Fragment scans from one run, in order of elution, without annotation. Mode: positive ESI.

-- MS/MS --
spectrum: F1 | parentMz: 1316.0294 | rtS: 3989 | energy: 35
m/e | RelativeIntensity [%]
749.7642 | 12
809.7401 | 4
941.9338 | 16
1015.2714 | 4
1068.3866 | 5
1111.5253 | 10
1140.0547 | 8
1167.8496 | 7
1184.6477 | 7
1199.0745 | 100
1199.8611 | 7
1200.9243 | 31
1244.2239 | 9
1249.2369 | 8
1261.5764 | 9
1271.8010 | 6
1285.9608 | 12
1286.9407 | 10
1287.6958 | 15
1293.2900 | 22
1296.9470 | 25
1297.6515 | 30

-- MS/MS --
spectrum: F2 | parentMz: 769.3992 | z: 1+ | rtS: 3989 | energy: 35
m/e | RelativeIntensity [%]
221.2184 | 15
270.9947 | 30
287.3523 | 22
335.0872 | 17
355.1244 | 11
427.2602 | 15
441.6524 | 13
447.2642 | 25
529.3394 | 12
551.2418 | 15
571.4666 | 31
573.6501 | 20
578.3995 | 13
583.6674 | 22
605.0443 | 18
607.4937 | 81
613.1601 | 11
619.1680 | 12
631.1286 | 24
635.4344 | 47
649.3907 | 12
678.2342 | 11
689.2339 | 17
694.6112 | 12
711.9063 | 13
718.9819 | 14
722.9988 | 11
725.3007 | 32
733.5016 | 35
741.3868 | 31
745.6579 | 35
750.9265 | 66
751.5942 | 100
754.9391 | 61
758.2164 | 14
761.2551 | 15

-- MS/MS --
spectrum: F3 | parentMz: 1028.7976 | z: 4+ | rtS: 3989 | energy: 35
m/e | RelativeIntensity [%]
549.2417 | 30
579.3251 | 25
750.8806 | 23
775.1000 | 61
775.7206 | 80
815.4731 | 25
827.9480 | 23
850.7368 | 28
860.3458 | 28
888.3925 | 26
889.4548 | 61
925.8510 | 34
926.5436 | 33
967.3479 | 23
968.6802 | 29
981.8605 | 81
982.8123 | 100
1002.4011 | 32
1010.4540 | 40
1011.4951 | 59
1074.8152 | 22
1090.8806 | 24
1132.2971 | 71
1167.8207 | 78
1168.5706 | 56
1196.8536 | 48
1197.8866 | 40
1205.1036 | 24
1212.1132 | 45
1223.7866 | 24
1231.5676 | 26
1233.1655 | 25
1240.5608 | 27
1282.4181 | 79
1402.8324 | 43
1556.8156 | 24

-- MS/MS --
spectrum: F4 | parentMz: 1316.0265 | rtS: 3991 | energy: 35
m/e | RelativeIntensity [%]
431.2970 | 13
454.2611 | 25
501.2614 | 8
561.3050 | 9
617.2296 | 26
635.6179 | 19
714.6216 | 32
787.3718 | 12
907.5356 | 21
981.5897 | 11
996.7391 | 27
998.0056 | 14
1025.8677 | 55
1039.7363 | 33
1041.8142 | 13
1112.3213 | 47
1130.4297 | 32
1131.9463 | 22
1135.8579 | 15
1151.6990 | 8
1170.7867 | 30
1171.8647 | 43
1179.9751 | 60
1182.2432 | 36
1199.2787 | 6
1200.3203 | 58
1200.9688 | 63
1234.9443 | 36
1279.9042 | 30
1286.3379 | 31
1287.3374 | 18
1288.0186 | 38
1297.6000 | 100

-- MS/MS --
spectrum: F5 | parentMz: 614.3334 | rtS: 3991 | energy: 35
m/e | RelativeIntensity [%]
200.9769 | 15
249.2937 | 8
262.0010 | 9
303.2835 | 9
315.2615 | 8
320.2571 | 10
345.8767 | 9
361.2172 | 11
386.3211 | 7
396.4663 | 10
432.0422 | 19
433.2294 | 17
479.5267 | 16
494.2166 | 8
499.3605 | 8
509.4988 | 8
514.3757 | 8
516.4286 | 8
521.5546 | 10
523.8044 | 14
525.3979 | 9
534.8814 | 10
539.7149 | 14
553.8004 | 13
554.4209 | 10
555.5248 | 11
569.4132 | 19
572.9266 | 8
577.1625 | 19
582.2921 | 8
586.5611 | 14
595.3141 | 45
596.3034 | 100
599.1162 | 11
600.2110 | 14
603.6595 | 15

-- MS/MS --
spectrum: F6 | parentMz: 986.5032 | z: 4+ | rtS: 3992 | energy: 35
m/e | RelativeIntensity [%]
600.2671 | 17
656.4560 | 19
657.5467 | 32
675.5054 | 10
704.9257 | 17
705.5810 | 11
713.0917 | 24
713.8384 | 58
714.4834 | 100
790.2649 | 9
791.3163 | 6
808.5088 | 37
809.5022 | 52
810.6859 | 11
855.5490 | 8
939.6559 | 8
946.1694 | 13
953.2373 | 28
963.9512 | 10
968.4524 | 16
969.5508 | 8
1180.9935 | 9
1192.6238 | 22
1258.6693 | 11
1259.4686 | 20
1260.2874 | 9
1271.0874 | 8
1426.9591 | 11
1427.9152 | 9
1446.4730 | 7
1578.4905 | 12
1579.8091 | 13
1708.2317 | 14
1709.0304 | 22
1710.0057 | 45
1710.7953 | 7

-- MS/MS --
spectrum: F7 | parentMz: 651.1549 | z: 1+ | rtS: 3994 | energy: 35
m/e | RelativeIntensity [%]
271.0645 | 100
403.2344 | 2
433.1635 | 6
475.1175 | 2
519.2119 | 63
565.1398 | 6
618.2501 | 3
619.3000 | 3
632.3428 | 3
633.3046 | 3

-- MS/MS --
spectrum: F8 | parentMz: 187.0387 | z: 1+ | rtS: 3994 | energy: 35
m/e | RelativeIntensity [%]
114.9920 | 9
115.9964 | 17
131.1518 | 5
132.0904 | 6
142.9600 | 26
144.0110 | 100
159.1096 | 4
160.0080 | 12

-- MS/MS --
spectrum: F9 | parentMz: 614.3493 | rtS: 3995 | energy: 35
m/e | RelativeIntensity [%]
262.2343 | 7
302.7310 | 7
308.8294 | 8
313.0897 | 10
361.1213 | 40
363.1021 | 13
365.4526 | 10
381.2559 | 8
383.3674 | 9
389.9132 | 17
396.4215 | 16
397.1653 | 9
424.4246 | 8
432.0958 | 9
445.2723 | 7
449.0629 | 15
450.1940 | 13
464.6658 | 8
466.5486 | 10
492.4611 | 15
512.3278 | 14
521.5645 | 10
529.4435 | 17
534.0046 | 14
539.9359 | 21
553.5809 | 16
554.2985 | 7
577.5810 | 9
578.2532 | 7
587.5380 | 18
592.2429 | 15
595.4039 | 50
596.2512 | 100
597.5363 | 33
599.4862 | 21
605.0706 | 24

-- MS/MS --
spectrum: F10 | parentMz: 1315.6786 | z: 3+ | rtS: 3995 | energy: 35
m/e | RelativeIntensity [%]
505.3827 | 15
541.8179 | 56
554.5143 | 13
570.4718 | 14
614.6331 | 18
628.5083 | 10
749.7815 | 27
866.6156 | 19
867.6794 | 44
912.5984 | 36
1012.1625 | 20
1015.7322 | 10
1019.2277 | 15
1035.6133 | 22
1118.2374 | 100
1172.4222 | 83
1183.7515 | 78
1197.3910 | 12
1198.5337 | 95
1199.7673 | 76
1217.4368 | 14
1286.7170 | 35
1287.8762 | 20
1296.8877 | 55
1297.6687 | 43
1512.2802 | 85
1578.9236 | 29
1749.7318 | 44

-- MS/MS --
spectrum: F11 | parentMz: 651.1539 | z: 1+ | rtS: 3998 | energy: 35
m/e | RelativeIntensity [%]
271.0808 | 100
433.2433 | 4
475.2589 | 3
519.2126 | 52
565.2280 | 5
618.3355 | 3
632.2772 | 3
633.2403 | 4

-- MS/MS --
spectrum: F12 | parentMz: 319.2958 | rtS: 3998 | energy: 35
m/e | RelativeIntensity [%]
265.3327 | 5
283.2997 | 40
301.3041 | 100

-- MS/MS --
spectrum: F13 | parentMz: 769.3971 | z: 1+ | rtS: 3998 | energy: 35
m/e | RelativeIntensity [%]
269.1754 | 10
285.1936 | 18
289.1227 | 7
309.1584 | 8
367.3931 | 6
377.1012 | 14
401.4037 | 12
413.2042 | 10
445.5393 | 7
453.1793 | 10
459.2727 | 6
463.5509 | 6
476.5775 | 6
487.5239 | 11
501.7291 | 6
553.4868 | 16
557.5607 | 7
571.5745 | 12
573.6526 | 7
577.3001 | 9
589.5450 | 12
605.5339 | 13
620.4692 | 6
635.4857 | 12
697.2176 | 5
703.2716 | 9
709.5543 | 19
715.6542 | 10
723.7936 | 15
724.4193 | 6
725.1154 | 6
733.0236 | 23
733.6868 | 11
738.1579 | 20
750.2679 | 7
751.4047 | 100

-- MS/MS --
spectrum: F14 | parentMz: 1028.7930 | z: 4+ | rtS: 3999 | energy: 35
m/e | RelativeIntensity [%]
746.6537 | 9
752.3728 | 11
775.2562 | 60
776.7965 | 17
777.4077 | 10
795.0757 | 11
831.9895 | 10
832.9691 | 20
889.3143 | 100
890.1288 | 30
915.3235 | 10
925.5173 | 28
959.3760 | 13
980.9863 | 10
981.8979 | 25
982.9064 | 30
993.5653 | 9
1009.2532 | 12
1011.0266 | 11
1013.1759 | 9
1013.9152 | 12
1074.7067 | 17
1075.6538 | 20
1132.1345 | 33
1138.8662 | 10
1167.6030 | 21
1168.3430 | 71
1169.1055 | 26
1197.4263 | 36
1205.9893 | 21
1212.0757 | 26
1224.9241 | 28
1262.6589 | 46
1263.3220 | 22
1282.1624 | 50
1283.0234 | 27

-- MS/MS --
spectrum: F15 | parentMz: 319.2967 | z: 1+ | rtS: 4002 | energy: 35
m/e | RelativeIntensity [%]
283.2928 | 41
301.3077 | 100

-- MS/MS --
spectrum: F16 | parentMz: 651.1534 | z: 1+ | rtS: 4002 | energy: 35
m/e | RelativeIntensity [%]
271.1635 | 100
433.2419 | 4
475.2413 | 3
519.1526 | 58
565.2253 | 6
632.3817 | 3
633.4214 | 4

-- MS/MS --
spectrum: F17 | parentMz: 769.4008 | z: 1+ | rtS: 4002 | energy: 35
m/e | RelativeIntensity [%]
269.1231 | 7
271.1552 | 13
313.1962 | 10
326.0735 | 8
395.3820 | 7
441.5017 | 7
463.5145 | 10
467.2442 | 15
479.3885 | 11
483.1422 | 33
503.1663 | 13
529.7958 | 10
531.6851 | 13
559.5351 | 10
580.7751 | 11
607.3553 | 57
621.2260 | 9
635.6116 | 8
637.3234 | 13
642.6293 | 12
643.3621 | 13
659.4911 | 8
673.2487 | 8
677.8776 | 8
691.1562 | 9
703.8046 | 8
708.2798 | 9
709.1769 | 9
715.7159 | 11
725.8165 | 7
733.3936 | 26
741.3179 | 16
746.1317 | 26
750.2857 | 31
751.4550 | 100
753.1818 | 30

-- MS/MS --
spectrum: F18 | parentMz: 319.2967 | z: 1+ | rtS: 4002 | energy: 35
m/e | RelativeIntensity [%]
265.2966 | 2
266.2714 | 4
283.2878 | 17
284.3218 | 49
301.3481 | 46
302.2938 | 100

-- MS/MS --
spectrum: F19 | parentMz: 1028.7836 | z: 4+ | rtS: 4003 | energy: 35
m/e | RelativeIntensity [%]
504.4373 | 17
654.7598 | 19
674.5222 | 19
781.3239 | 17
830.9763 | 17
870.3286 | 20
885.5912 | 26
889.7109 | 70
892.1295 | 17
923.4908 | 30
925.2233 | 23
955.7249 | 21
966.4390 | 19
981.7178 | 36
982.5240 | 30
1010.5396 | 49
1013.4128 | 31
1066.0580 | 26
1075.2676 | 27
1076.2253 | 23
1092.1989 | 19
1103.2639 | 19
1108.3414 | 27
1131.7991 | 38
1141.8772 | 27
1168.0791 | 100
1173.7871 | 19
1196.9636 | 28
1224.9916 | 23
1228.0450 | 52
1233.1882 | 22
1245.8497 | 17
1262.6436 | 22
1282.5472 | 18
1342.9967 | 20
1385.0133 | 27

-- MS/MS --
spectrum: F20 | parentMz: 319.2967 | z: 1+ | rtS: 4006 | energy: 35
m/e | RelativeIntensity [%]
283.2943 | 44
301.2940 | 100

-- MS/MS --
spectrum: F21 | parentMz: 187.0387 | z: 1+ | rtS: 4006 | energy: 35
m/e | RelativeIntensity [%]
115.0233 | 23
131.0252 | 13
143.0191 | 100
159.0340 | 14

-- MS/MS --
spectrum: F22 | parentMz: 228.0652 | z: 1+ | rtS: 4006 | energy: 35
m/e | RelativeIntensity [%]
98.0772 | 4
113.0595 | 2
113.9573 | 2
121.9610 | 3
130.0705 | 5
132.0392 | 2
156.1644 | 3
171.9775 | 4
181.9737 | 7
186.9111 | 100
193.2500 | 5
200.1025 | 11
204.8551 | 4
207.1371 | 9
208.0585 | 30
210.0881 | 27
211.1611 | 15
213.1768 | 5
215.8928 | 3
217.1307 | 21
219.0960 | 5

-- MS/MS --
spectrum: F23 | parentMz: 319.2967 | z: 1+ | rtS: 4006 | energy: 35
m/e | RelativeIntensity [%]
283.2884 | 24
284.3202 | 45
301.3149 | 63
302.3140 | 100

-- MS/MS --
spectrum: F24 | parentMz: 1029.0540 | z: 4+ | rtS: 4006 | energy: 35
m/e | RelativeIntensity [%]
719.2534 | 28
785.1461 | 47
827.2744 | 27
870.9336 | 29
889.0592 | 45
916.0538 | 55
919.3164 | 34
925.1968 | 39
956.4822 | 60
958.6226 | 26
965.8611 | 28
966.9692 | 37
968.6243 | 43
981.5757 | 33
982.3486 | 47
984.2802 | 46
999.0422 | 49
1004.4521 | 49
1008.5212 | 61
1010.8115 | 38
1013.6022 | 29
1075.3499 | 39
1089.5118 | 39
1091.5529 | 39
1092.3395 | 51
1108.3763 | 26
1141.6552 | 100
1168.1827 | 46
1196.9838 | 35
1198.1851 | 49
1226.9930 | 42
1262.3552 | 47
1279.0708 | 37
1383.1216 | 28
1383.9000 | 60
1427.4520 | 45

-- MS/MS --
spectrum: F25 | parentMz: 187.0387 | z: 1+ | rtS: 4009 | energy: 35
m/e | RelativeIntensity [%]
115.0356 | 19
131.0011 | 18
143.0444 | 100
159.0096 | 15

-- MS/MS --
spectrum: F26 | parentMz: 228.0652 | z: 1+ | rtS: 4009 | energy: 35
m/e | RelativeIntensity [%]
80.9676 | 4
100.1363 | 3
108.1228 | 4
116.0075 | 3
121.0213 | 3
129.9940 | 3
137.9258 | 3
144.0804 | 3
145.1226 | 2
149.9151 | 4
153.9706 | 2
165.8875 | 3
168.1399 | 8
170.1924 | 7
172.0465 | 5
181.9467 | 6
186.8345 | 100
193.1983 | 9
199.0709 | 3
205.2533 | 5
206.9284 | 9
207.9304 | 37
210.1523 | 58
211.1320 | 16
217.1899 | 18

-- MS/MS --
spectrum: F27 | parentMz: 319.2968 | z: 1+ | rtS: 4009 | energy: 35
m/e | RelativeIntensity [%]
265.2936 | 3
283.2984 | 30
284.3206 | 46
301.3118 | 77
302.3124 | 100

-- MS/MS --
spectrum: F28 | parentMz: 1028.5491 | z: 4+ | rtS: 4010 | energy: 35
m/e | RelativeIntensity [%]
616.3882 | 20
832.2203 | 18
860.0824 | 28
889.2588 | 69
916.0409 | 38
916.7865 | 42
923.0375 | 43
924.4126 | 18
925.2673 | 49
965.5809 | 22
966.5551 | 27
980.8760 | 27
982.3922 | 55
1009.0657 | 27
1010.2267 | 17
1010.9736 | 19
1012.6947 | 71
1013.5135 | 21
1017.8953 | 48
1075.0134 | 67
1091.4202 | 100
1092.2542 | 47
1141.0665 | 31
1158.8657 | 24
1168.3193 | 74
1197.8220 | 16
1198.5825 | 18
1205.6066 | 17
1227.6322 | 61
1228.5013 | 19
1262.4764 | 26
1278.5110 | 19
1282.2252 | 19
1311.3280 | 19
1383.3835 | 27
1384.0527 | 72

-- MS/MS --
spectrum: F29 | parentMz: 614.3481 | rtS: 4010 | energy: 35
m/e | RelativeIntensity [%]
214.9022 | 28
254.9047 | 11
317.0433 | 16
321.2283 | 14
350.4044 | 15
361.1668 | 13
382.1122 | 14
386.9960 | 14
410.8934 | 27
420.3666 | 13
424.9557 | 11
443.3414 | 20
450.5394 | 22
454.2795 | 12
478.0829 | 14
479.3091 | 79
480.4108 | 10
482.4367 | 12
491.7230 | 27
492.3408 | 31
493.4983 | 19
514.5127 | 15
518.3364 | 18
533.1340 | 12
539.3144 | 11
551.0154 | 14
564.2761 | 28
570.4792 | 29
572.2526 | 11
578.4526 | 43
581.6919 | 20
591.8160 | 10
595.3344 | 100
596.2709 | 100
597.2881 | 51
604.9773 | 29

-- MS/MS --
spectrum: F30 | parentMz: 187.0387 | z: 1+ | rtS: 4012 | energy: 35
m/e | RelativeIntensity [%]
114.9537 | 18
131.0137 | 15
142.9960 | 100
159.0724 | 16

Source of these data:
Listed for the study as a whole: Petroselinum crispum, blank sample
Acquired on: LTQ-FT (Thermo Fisher Scientific)
This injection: treatment: cultivation shelf grown, 15N labeled; organism: Petroselinum crispum; cultivar: Paramount; tissue: shoot
Data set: LC-MS analysis of parsley
